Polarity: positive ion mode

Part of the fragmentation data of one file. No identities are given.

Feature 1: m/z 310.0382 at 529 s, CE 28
92.0494  13
94.0652  16
120.0443  25
160.0753  14
277.2154  26
310.0381  100

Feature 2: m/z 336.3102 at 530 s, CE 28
89.0599  100

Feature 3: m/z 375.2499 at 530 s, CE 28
375.1701  83
375.2487  100

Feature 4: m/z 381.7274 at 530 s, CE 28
67.0545  75
81.0701  100
93.0700  75
95.0856  87
107.0857  48
109.1012  54
121.1013  72
135.1167  51
261.2209  92
381.7278  45

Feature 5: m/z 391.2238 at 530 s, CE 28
149.0233  100

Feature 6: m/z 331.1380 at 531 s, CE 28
141.0542  100

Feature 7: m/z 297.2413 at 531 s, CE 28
171.1168  18
283.0293  25
297.2393  100

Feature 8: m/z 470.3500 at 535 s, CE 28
89.0599  100
133.0858  87
177.1123  28
362.2215  70
370.7348  45

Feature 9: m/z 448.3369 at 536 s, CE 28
89.0599  100
133.0857  69
340.2082  62
348.7213  36

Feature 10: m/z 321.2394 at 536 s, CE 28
321.2391  100

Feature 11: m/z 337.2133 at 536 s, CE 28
336.2605  83
337.2130  100

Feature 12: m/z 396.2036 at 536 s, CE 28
189.0054  8
215.0572  14
229.0728  10
352.1435  17
354.1590  29
355.1761  8
356.1745  25
373.1873  46
374.1856  100
375.1866  11

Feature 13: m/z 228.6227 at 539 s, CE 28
57.0703  63
81.0702  49
95.0856  53
167.9827  46
190.0007  71
190.9983  100

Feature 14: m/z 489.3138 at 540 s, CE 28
81.0700  14
89.0599  15
95.0857  13
217.0637  100

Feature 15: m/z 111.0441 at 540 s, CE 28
111.0440  100

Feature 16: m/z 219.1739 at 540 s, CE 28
125.0959  100
141.0003  29

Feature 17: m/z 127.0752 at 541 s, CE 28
127.0751  100

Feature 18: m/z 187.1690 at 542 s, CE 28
103.0753  88
187.1689  100

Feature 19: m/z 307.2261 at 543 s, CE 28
92.0496  11
94.0652  11
107.0855  10
120.0443  21
125.0963  9
160.0753  10
275.1999  24
307.2261  100

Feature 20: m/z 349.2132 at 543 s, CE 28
349.2111  40
349.2358  100

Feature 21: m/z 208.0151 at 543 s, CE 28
115.9640  97
122.9244  100

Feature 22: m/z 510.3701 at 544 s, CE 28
142.0261  100

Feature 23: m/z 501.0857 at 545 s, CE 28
501.0852  100

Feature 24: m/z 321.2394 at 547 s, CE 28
321.2391  100

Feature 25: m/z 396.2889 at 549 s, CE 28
396.2870  100

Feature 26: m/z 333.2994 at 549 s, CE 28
57.0702  48
89.0598  100

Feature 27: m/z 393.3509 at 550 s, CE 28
95.0857  50
393.3546  100

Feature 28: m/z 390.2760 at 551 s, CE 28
390.2758  100

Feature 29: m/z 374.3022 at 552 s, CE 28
374.3020  100

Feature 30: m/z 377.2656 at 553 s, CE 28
376.1718  5
377.1670  5
377.2653  100
